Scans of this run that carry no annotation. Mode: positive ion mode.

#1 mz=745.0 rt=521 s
95.2 410
140.2 600
141.2 486
145.2 354
158.3 2069
173.5 3274
176.3 823
200.0 306
311.5 393
328.6 9999
329.6 2110
330.6 418
510.4 300
696.0 319

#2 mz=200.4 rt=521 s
56.0 356
57.1 465
60.1 1117
81.2 136
95.2 191
109.2 166
115.1 657
123.2 355
132.1 163
138.1 449
151.2 260
159.1 175
159.2 220
171.3 224
173.5 884
177.1 161
200.3 2306
200.4 9999

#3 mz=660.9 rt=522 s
95.2 977
109.2 979
121.2 1003
135.2 825
139.2 771
140.2 881
141.2 806
149.2 942
158.3 2673
161.3 858
173.5 4209
173.5 1997
328.6 9999
329.6 2447
593.8 1014
607.8 825
626.8 926
661.0 1254

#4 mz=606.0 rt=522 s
123.2 527
137.2 505
141.2 676
155.2 536
156.3 4494
158.3 532
173.5 628
177.3 562
181.3 678
328.6 3217
570.8 506
571.8 573
571.8 840
589.8 986
589.9 525
605.8 771
605.9 790
606.0 9999

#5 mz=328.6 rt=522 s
81.2 806
84.1 331
95.2 1655
98.2 575
98.2 1047
99.2 484
112.2 475
116.2 334
123.2 1633
140.2 3715
141.2 2077
158.3 7729
159.3 356
176.3 4121
311.5 1008
328.6 9999

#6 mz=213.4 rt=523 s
55.1 889
57.1 9999
79.1 1361
93.2 2408
105.2 1692
107.2 1805
111.2 1993
119.2 2602
121.2 5200
123.2 2868
125.2 1373
139.2 1224
149.3 1282
153.2 2946
159.3 1207
177.3 3056
195.3 3982

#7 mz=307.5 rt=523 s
159.3 1299
173.5 1384
187.3 1401
187.3 2038
201.3 1372
201.3 1554
215.3 1638
229.3 1842
247.3 1533
247.4 2357
275.4 2441
289.4 1741
289.5 1343
307.5 6557
307.5 1894
307.6 9999

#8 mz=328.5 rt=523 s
81.2 682
84.1 286
95.2 1470
98.2 486
98.2 920
99.2 437
112.2 397
116.2 305
123.2 1431
135.3 313
140.2 3535
141.2 2012
158.3 7548
176.3 3969
311.5 961
328.6 9999

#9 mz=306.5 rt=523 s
159.2 367
159.3 424
173.3 378
187.3 344
187.3 459
201.3 327
201.3 360
219.3 343
229.3 407
229.3 626
247.3 442
247.4 698
274.5 1380
275.4 635
289.4 576
306.5 9999

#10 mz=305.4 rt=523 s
69.1 1234
157.3 2136
171.3 2151
173.5 2431
185.3 2600
196.3 3576
199.3 2600
203.3 2295
217.3 2602
227.3 2702
238.4 4619
245.4 4487
245.4 2649
270.4 4055
287.4 4760
305.4 7011
305.5 9999

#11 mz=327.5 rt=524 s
69.1 602
81.2 1106
95.2 2221
98.2 683
98.2 1590
99.2 889
123.2 2167
135.3 712
140.2 4843
141.2 3276
146.8 309
146.8 350
158.3 9999
176.3 5180
189.3 692
310.5 663
311.5 690
311.5 1326

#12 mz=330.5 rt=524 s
95.2 1332
123.2 1387
140.2 1382
141.3 1648
155.2 2507
158.3 2790
159.3 3086
160.3 1590
173.5 2367
201.3 2829
235.4 1332
257.4 4653
276.5 2920
294.5 2257
330.6 9999
330.6 2023
330.7 690

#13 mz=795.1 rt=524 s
117.2 454
135.2 803
146.8 608
146.9 452
151.2 524
158.3 1614
169.3 476
173.5 947
211.3 500
235.3 517
319.1 458
328.6 9999
329.6 1982
417.6 646
535.7 720
579.9 512
760.1 646
795.2 939

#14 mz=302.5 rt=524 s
67.1 3012
105.2 854
123.2 1800
141.2 950
147.3 1905
151.2 2191
171.3 1885
173.3 964
189.3 4846
207.3 7377
217.3 3645
235.4 6865
253.4 9999
267.4 1019
271.4 933
285.5 1870

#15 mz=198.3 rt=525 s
55.1 870
55.1 1658
57.1 2097
67.1 2756
69.1 9999
79.1 2473
81.2 2386
83.2 1671
93.2 4292
97.2 2228
107.2 4162
116.1 1072
135.3 7577
152.3 6777
153.3 4030
170.3 2084
180.3 2966
198.3 7636

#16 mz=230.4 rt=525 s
67.1 542
69.1 2445
79.1 539
81.2 683
93.2 912
95.2 702
97.2 962
107.2 1083
121.2 529
135.3 3554
152.3 1765
153.3 2160
163.3 565
170.3 718
195.3 654
198.3 9999

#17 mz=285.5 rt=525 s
63.1 838
67.1 2839
105.2 2418
123.2 3960
147.2 2457
147.3 4633
151.2 2593
171.3 3388
175.2 2384
175.3 2021
189.3 9999
193.3 2690
207.3 8119
217.3 5278
235.3 2246
235.4 9359
253.4 4187

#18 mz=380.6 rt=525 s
147.3 3103
165.2 3027
243.3 2802
285.4 3466
286.5 4895
289.4 2636
303.4 3222
303.5 5185
317.5 2502
317.5 2583
331.5 9999
345.5 5000
349.5 2649
363.5 3488
363.5 7377
380.5 2507
380.7 6904

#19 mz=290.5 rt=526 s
67.1 1014
81.2 1950
95.2 1445
111.2 1263
135.3 1725
139.2 1078
149.3 1262
159.3 3806
177.3 9999
195.3 2719
205.3 2147
209.4 8236
223.4 3388
237.4 1714
241.4 1075
255.4 2275
290.4 496

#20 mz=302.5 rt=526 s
67.1 2771
69.1 553
123.2 1461
123.2 1215
141.2 1064
147.3 1728
151.2 2450
171.3 2469
173.3 1149
189.3 5053
207.3 7709
217.3 3918
235.3 1966
235.4 6244
253.4 9999
267.4 949
285.5 2213

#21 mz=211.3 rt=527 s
55.1 1568
57.1 1623
67.1 1448
81.2 2230
91.1 1750
93.2 1694
105.2 3269
107.2 2367
111.2 1594
133.2 9784
147.3 2254
151.3 7670
161.3 2306
165.3 2324
179.3 9999
183.3 5009
211.3 6557

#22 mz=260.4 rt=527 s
57.1 463
81.2 424
93.2 346
101.1 345
105.2 315
107.2 570
111.2 309
111.2 749
111.2 302
133.2 424
147.3 1258
151.3 592
165.3 1478
175.3 424
183.3 5800
193.3 566
211.3 9999

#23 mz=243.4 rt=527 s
55.1 1028
57.1 1343
81.2 1307
85.1 1125
91.1 1013
93.2 1004
95.2 1070
105.2 1180
107.2 1741
111.2 1426
133.2 1024
147.3 2661
151.3 1307
165.3 3132
175.2 1216
183.3 9999
193.3 1019
211.3 7265

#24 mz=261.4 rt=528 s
137.2 1420
148.3 1009
159.2 1177
166.3 1367
173.3 1566
173.5 1075
183.3 1444
184.3 4899
187.3 1539
201.3 773
201.3 3137
201.3 1671
211.3 1095
212.3 9999
219.3 1034
261.4 3735
261.4 2715

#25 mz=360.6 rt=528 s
69.1 729
81.2 1184
95.2 3269
99.2 797
123.2 1651
140.2 5620
155.3 2004
158.3 9999
172.3 5424
173.3 729
190.3 6596
324.6 4462
325.6 928
342.6 9716
343.6 1950
360.6 1593

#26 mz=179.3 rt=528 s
55.1 328
55.1 548
67.1 886
79.1 946
81.2 1682
91.1 2020
93.2 939
105.2 4543
107.2 801
109.2 844
119.2 920
123.2 964
133.2 9999
143.2 526
151.3 9130
161.3 1750
179.3 4387

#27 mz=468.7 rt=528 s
313.5 2990
341.5 4106
355.5 2929
359.5 3823
373.5 5561
387.5 3393
391.6 4526
401.6 5331
405.6 3447
419.5 3471
419.6 7909
419.6 3010
433.6 9389
433.7 5419
451.6 3266
451.6 9999
451.7 3740
468.7 4011

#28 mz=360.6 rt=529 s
81.2 914
95.2 2732
99.2 724
123.2 1516
140.2 4592
155.3 1490
158.3 8251
172.3 5029
173.3 715
190.3 5605
301.4 803
311.5 818
324.6 4782
342.6 9999
343.6 763
360.6 1739

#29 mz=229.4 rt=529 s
67.1 421
81.2 650
91.1 574
93.2 473
105.2 1015
107.2 751
109.2 1401
119.2 713
123.2 630
133.2 5414
151.3 7519
161.3 1210
179.3 9999
183.3 571
197.3 465
211.3 2440

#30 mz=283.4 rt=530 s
131.2 4902
145.2 5746
149.2 1572
151.3 1808
163.3 2207
173.3 7724
177.3 2798
179.3 6586
191.3 6420
201.3 1576
205.3 5873
219.3 4558
223.4 9999
233.3 2008
251.4 7558
283.4 2026

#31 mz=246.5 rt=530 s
105.2 334
107.2 321
109.2 748
119.2 390
123.2 310
133.2 3073
151.3 4919
161.3 772
179.3 9999
180.3 411
183.3 825
197.3 672
211.3 4419
215.3 967
229.4 1488
246.5 6005

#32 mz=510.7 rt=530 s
397.6 2934
401.6 2834
415.6 5346
429.6 3801
433.6 3044
443.6 5600
443.6 3691
447.6 2925
457.6 3130
457.7 2749
461.6 6562
475.7 9999
475.7 6777
476.7 4101
493.7 2832
493.7 8769
493.7 5107
494.7 3803

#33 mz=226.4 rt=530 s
55.1 309
69.1 335
81.2 361
83.2 363
95.2 461
110.2 879
111.2 319
117.1 290
118.1 726
137.2 310
138.2 817
165.3 321
166.3 486
173.5 353
180.4 2223
198.4 568
208.4 5268
226.4 9999

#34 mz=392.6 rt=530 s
111.2 3220
149.2 2954
155.2 3381
169.3 4099
171.2 3205
187.3 4282
229.3 3969
287.4 3486
297.4 3288
315.5 4060
343.5 3178
357.5 4697
361.5 3664
375.5 3996
375.6 8183
392.6 9999
392.6 3942
392.7 2098

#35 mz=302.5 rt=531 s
107.2 820
109.2 798
137.2 1608
145.2 857
147.3 3237
161.3 931
171.3 2502
189.3 5014
197.4 1665
207.3 9999
217.3 2531
235.4 3178
253.4 6044
267.4 820
285.5 2239
302.6 928

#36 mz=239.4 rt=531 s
59.1 2549
93.2 3010
105.1 3391
107.2 2568
109.1 2159
119.2 4030
123.2 2856
133.2 3364
137.2 3672
151.3 5248
161.3 5004
163.2 3244
165.3 5419
179.3 9008
207.3 9999
221.4 2807
239.4 6972
239.4 3108

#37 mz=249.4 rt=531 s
61.1 3401
85.0 2159
93.2 2395
105.2 3039
119.2 3049
133.2 2558
143.2 2096
147.2 3269
161.3 4677
175.2 3298
175.3 2539
189.3 9999
189.3 4306
203.3 2196
217.3 3147
231.4 3391
249.4 5004
249.4 9174

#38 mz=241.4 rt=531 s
55.1 1688
83.1 4170
93.2 4326
99.1 3606
111.2 9447
111.2 3437
121.2 3737
123.2 3413
135.3 4006
141.2 3127
145.2 3032
149.2 2934
153.3 8080
163.3 8124
181.3 9999
191.3 6659
227.4 5795

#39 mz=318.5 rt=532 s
95.1 474
145.2 393
163.3 757
173.3 763
177.3 2488
191.3 3130
195.3 1223
205.3 461
209.3 2369
219.3 2568
223.4 536
237.3 1516
251.4 9999
252.4 883
269.4 648
283.4 1230

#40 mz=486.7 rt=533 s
359.5 4726
373.5 4104
377.5 3418
387.5 2971
391.6 5883
401.6 3520
405.6 3798
409.6 3244
419.5 3100
419.6 9828
433.6 3686
437.6 5580
437.6 7861
451.6 3369
451.6 9999
451.7 3442
452.6 2954
469.7 4321

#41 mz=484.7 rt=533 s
329.5 3774
357.5 4926
371.5 3608
375.5 4167
389.5 6176
403.5 3032
407.6 3535
417.6 7089
417.6 5356
431.6 4118
435.6 9999
435.6 4936
449.6 9037
449.7 7519
450.6 3606
467.7 7328
467.7 4323
468.7 3166

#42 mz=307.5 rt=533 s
81.2 2481
107.2 3576
119.2 2510
149.2 3164
173.3 4831
173.5 3457
187.3 3488
201.3 2507
215.3 3034
229.3 4367
247.3 2510
247.4 4406
275.4 4013
275.5 4843
289.4 2912
307.5 9999

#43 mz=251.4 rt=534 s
59.1 2373
61.1 904
81.2 2571
95.1 2080
107.2 2409
111.2 2595
131.2 1789
135.2 2998
149.2 3950
173.3 3049
173.5 1905
177.3 8803
191.3 9999
201.3 1921
209.3 3086
219.3 8500
223.4 2314
251.4 4174

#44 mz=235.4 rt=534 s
55.1 893
105.2 1401
119.2 1750
133.2 2042
146.8 371
147.3 1665
149.2 3005
151.2 5527
157.3 1686
161.3 1539
171.3 1344
175.2 1395
175.3 3693
189.3 3579
199.3 1570
207.3 2966
217.3 4587
235.4 9999

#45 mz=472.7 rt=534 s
107.2 4917
171.2 7114
173.3 3247
197.3 7592
211.3 5317
221.3 2715
241.3 2207
247.3 9999
345.5 2973
377.5 4079
405.6 5224
405.6 3025
419.6 5766
423.6 6474
437.6 6767
437.6 2810
455.6 3152
472.8 1409

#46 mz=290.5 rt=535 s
67.1 1448
81.2 1952
95.2 1936
111.2 2531
135.3 2259
139.2 1629
149.3 1753
159.3 6323
177.3 9999
183.3 3271
195.3 4399
205.3 2876
209.4 7519
223.4 4191
241.4 4458
255.4 5107

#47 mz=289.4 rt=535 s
95.2 2077
159.3 2741
173.3 1907
173.5 3437
177.3 2759
187.3 1815
187.3 2442
201.3 1880
209.4 2066
217.3 3230
229.3 2541
243.4 9677
271.4 2477
271.4 1904
289.4 1841
289.4 9999
289.5 5043

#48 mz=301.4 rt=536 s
115.2 1033
173.3 1449
173.5 2171
177.3 1781
189.3 1985
191.3 2661
199.3 1476
207.3 2524
209.3 1658
217.3 4265
219.3 1655
235.4 9774
241.3 4177
251.4 3076
253.4 9999
261.4 3110
301.4 1716

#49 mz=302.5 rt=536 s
115.2 501
121.2 652
123.2 885
135.3 707
147.3 644
149.2 680
171.3 577
175.3 867
189.3 1926
193.3 644
199.3 883
207.3 2876
217.3 3874
235.4 9999
253.4 9730
261.4 908
267.4 575

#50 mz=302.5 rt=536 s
115.2 479
121.2 744
123.2 1036
135.3 662
147.3 615
149.2 682
171.3 727
175.3 894
189.3 1935
193.3 556
199.3 1052
207.3 3056
217.3 4416
235.4 9691
253.4 9999
254.4 535
261.4 889

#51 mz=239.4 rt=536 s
59.1 7533
83.1 864
91.1 835
95.1 843
105.1 7817
119.2 1091
123.2 875
133.2 1196
161.3 1434
163.2 6240
163.3 1009
173.5 839
179.2 853
179.3 3791
198.3 9999
207.3 1986
221.3 871
239.4 1899

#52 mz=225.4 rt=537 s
81.2 1268
91.1 1158
93.2 1250
95.1 9999
97.2 1434
105.2 1398
109.2 1423
118.1 575
119.2 868
133.2 1501
135.2 914
147.3 1798
151.3 1326
165.3 926
175.3 1048
193.3 2861
225.4 1066

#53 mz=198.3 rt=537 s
56.1 609
58.1 184
68.1 252
74.1 332
81.1 193
83.1 1881
87.1 123
91.1 1611
108.2 1009
114.2 164
116.1 202
116.1 408
125.2 630
150.2 323
156.2 212
156.2 429
170.2 110
198.3 9999

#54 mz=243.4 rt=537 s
71.1 1048
81.2 1228
91.1 1498
95.1 9730
99.1 3122
105.2 1918
107.2 2401
133.2 1710
147.3 4167
151.3 1250
165.3 2106
175.3 1117
179.3 1133
193.3 7421
211.3 9999
225.4 1323

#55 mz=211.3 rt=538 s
55.1 1083
69.1 305
71.1 1101
81.1 906
81.2 1709
91.1 1697
95.1 9999
97.2 1958
105.2 1612
109.2 1384
133.2 2369
135.2 1236
137.2 1452
147.3 1210
151.3 3291
179.3 2734
193.3 2632
211.3 3933

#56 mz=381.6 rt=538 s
153.2 4314
243.4 4069
261.4 4445
285.4 4101
287.4 4533
289.4 4318
303.5 5649
305.4 5029
319.5 6059
333.5 4692
347.5 6918
347.5 5805
365.5 9916
365.6 5644
381.5 5278
381.6 9999

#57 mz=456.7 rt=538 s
329.5 5092
343.5 3525
347.5 4101
361.5 5654
365.5 3237
371.5 3235
375.5 3701
379.6 4199
389.5 8402
393.6 4238
407.5 4047
407.6 9999
421.6 9735
421.6 3999
439.6 3269
439.6 9086
456.7 2452
456.8 1555

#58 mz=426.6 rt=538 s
301.4 4318
315.5 4360
319.4 3552
333.5 4897
333.5 5419
343.5 3733
351.5 6088
361.5 4633
361.5 6537
365.5 3642
379.5 8246
379.6 8222
393.5 6196
393.6 9999
411.6 7602
411.6 5434

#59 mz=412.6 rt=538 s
145.2 3423
257.4 3303
285.4 3396
303.4 4531
317.5 6557
321.5 3278
335.5 5146
345.5 5351
345.5 3073
349.5 4206
363.5 9999
377.5 7992
377.6 5615
381.5 3120
395.6 9696
395.6 3869

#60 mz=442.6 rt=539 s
287.4 3571
315.4 3701
329.5 3278
333.5 4331
347.5 5952
361.5 2851
365.5 4858
375.5 5771
375.6 3564
379.6 3691
393.5 9999
393.6 2654
407.6 6738
407.6 4711
425.6 8788
425.6 2893
442.7 2002

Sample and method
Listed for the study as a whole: Synechococcus, environmental samples
MS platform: Orbitrap ID-X
This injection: extract: PPL solid-phase extraction; method: Orbitrap ID-X, positive mode, MS2
Data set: DOM Interlab-LCMS 2021 - lab13
Repository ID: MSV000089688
